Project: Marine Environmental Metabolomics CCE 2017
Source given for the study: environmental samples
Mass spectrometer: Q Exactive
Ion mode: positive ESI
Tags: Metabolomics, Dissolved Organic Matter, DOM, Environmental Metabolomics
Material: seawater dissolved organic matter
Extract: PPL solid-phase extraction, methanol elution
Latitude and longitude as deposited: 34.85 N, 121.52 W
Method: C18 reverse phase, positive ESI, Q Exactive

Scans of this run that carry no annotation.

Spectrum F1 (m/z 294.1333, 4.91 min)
294.134 100
276.123 90
150.092 55
258.113 55
138.091 14
230.118 13
202.123 9
139.039 9
248.127 8
204.102 4

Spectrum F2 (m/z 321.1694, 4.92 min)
321.173 100
303.125 68
303.160 64
275.129 60
257.118 59
229.122 52
261.148 51
215.106 43
257.154 43
285.149 36

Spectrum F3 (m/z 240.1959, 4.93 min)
240.196 100
104.071 33
172.133 18
109.065 17
87.044 9
112.112 5
109.101 4
86.060 4
170.118 3
194.154 3

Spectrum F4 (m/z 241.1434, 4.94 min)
223.133 100
181.122 98
181.086 58
241.144 55
107.086 49
111.081 42
165.091 39
125.096 38
163.112 37
139.076 37

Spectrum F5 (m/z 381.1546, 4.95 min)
317.139 100
381.154 95
363.145 93
345.134 69
299.128 63
335.150 60
271.133 58
289.144 52
229.122 44
345.171 40

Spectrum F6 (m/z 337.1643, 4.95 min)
337.166 100
164.071 80
319.155 67
182.081 62
273.149 58
319.119 58
273.113 56
301.143 46
245.116 45
291.123 43

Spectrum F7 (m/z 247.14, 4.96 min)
202.123 100
230.118 31
174.092 15
174.128 12
212.107 9
176.107 4
200.095 4
218.105 4
184.112 3
159.117 3

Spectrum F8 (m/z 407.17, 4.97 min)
407.171 100
389.161 62
343.155 47
325.144 38
371.149 37
361.166 31
297.148 29
255.138 23
315.159 23
241.122 21

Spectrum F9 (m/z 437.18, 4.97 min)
419.177 100
401.161 98
373.168 80
355.155 78
327.160 60
337.143 57
373.122 56
313.143 49
391.182 48
267.138 47

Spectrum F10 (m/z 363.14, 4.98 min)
363.143 100
345.134 36
345.172 32
317.138 32
299.128 31
299.164 24
271.133 23
327.123 21
327.160 20
253.122 16

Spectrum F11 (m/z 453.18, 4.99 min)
389.161 100
435.167 86
417.152 84
371.151 76
399.140 63
343.155 62
447.346 58
325.143 57
297.149 57
107.086 55

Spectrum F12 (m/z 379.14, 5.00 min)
379.137 100
361.166 60
315.159 54
343.155 48
361.128 47
315.122 42
333.133 39
297.148 38
287.128 30
269.154 28

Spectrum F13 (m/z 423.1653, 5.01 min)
423.161 100
359.150 62
405.151 62
387.141 45
341.139 45
313.143 40
377.160 32
405.196 26
299.128 25
387.190 24

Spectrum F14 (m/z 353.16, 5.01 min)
335.150 100
289.144 85
317.139 79
353.160 79
271.133 65
243.138 53
229.122 43
307.155 34
187.112 34
215.107 32

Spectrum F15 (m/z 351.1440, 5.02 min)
351.143 100
333.133 70
287.128 57
305.138 50
315.122 40
259.133 38
333.171 35
241.123 34
315.159 33
287.164 27

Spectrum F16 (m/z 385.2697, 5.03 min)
385.270 100
303.122 39
321.134 38
349.129 37
121.101 33
149.096 32
275.128 32
107.086 29
215.107 28
303.158 26

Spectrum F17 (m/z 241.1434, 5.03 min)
181.086 100
223.133 47
135.080 38
163.112 35
195.102 34
107.086 32
123.081 30
181.122 29
121.101 28
205.122 22

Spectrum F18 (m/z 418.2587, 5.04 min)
418.260 100
215.167 24
214.159 13
200.143 11
212.144 5
144.081 5
270.221 4
358.238 2
400.181 2
146.097 2

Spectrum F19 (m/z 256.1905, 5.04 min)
120.066 100
188.128 66
102.055 41
199.136 31
256.192 23
197.173 15
87.044 14
239.195 12
221.118 8
170.118 7

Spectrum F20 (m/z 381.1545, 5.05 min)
317.139 100
363.145 96
381.153 83
345.134 66
299.128 62
271.133 60
335.150 51
229.123 46
289.143 43
345.171 38

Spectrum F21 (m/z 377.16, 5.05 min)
377.159 100
359.150 41
313.143 34
331.155 32
341.139 25
267.138 22
285.148 22
271.133 18
109.065 17
225.128 16

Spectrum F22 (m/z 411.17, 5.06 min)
393.154 100
329.138 88
347.150 87
375.144 83
301.143 70
357.134 55
283.132 54
287.128 50
365.161 44
329.175 39

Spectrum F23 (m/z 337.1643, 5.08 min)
337.164 100
319.155 61
273.148 49
301.143 43
319.117 42
273.112 33
255.138 31
291.159 29
245.117 28
231.138 26

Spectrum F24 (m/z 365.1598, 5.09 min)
365.160 100
301.143 76
347.150 74
329.138 59
319.154 48
283.133 46
255.138 38
259.133 36
273.148 35
241.123 31

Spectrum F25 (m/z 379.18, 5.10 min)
379.176 100
315.159 52
361.128 50
361.166 46
343.155 44
315.123 40
333.134 39
297.148 36
287.128 30
269.154 27

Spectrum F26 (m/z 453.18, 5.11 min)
371.147 100
389.159 99
435.165 86
417.149 73
343.155 63
447.347 58
109.065 55
407.175 55
95.049 54
173.097 50

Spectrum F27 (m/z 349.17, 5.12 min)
349.165 100
331.155 45
285.148 44
303.159 33
313.143 31
229.123 27
331.118 27
303.123 24
257.117 24
243.137 23

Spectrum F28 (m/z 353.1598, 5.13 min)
335.149 100
353.159 89
317.138 85
289.143 83
271.133 68
243.138 50
307.154 45
229.123 40
275.128 39
187.112 34

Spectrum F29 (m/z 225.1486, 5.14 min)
85.028 100
207.138 87
123.117 62
225.149 25
151.075 10
107.085 10
167.107 9
99.044 8
121.101 8
125.096 7

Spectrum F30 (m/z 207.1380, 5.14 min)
85.029 100
123.117 43
207.138 40
151.076 5
81.070 3
189.127 3
149.096 2
161.096 2
119.086 2
105.070 2
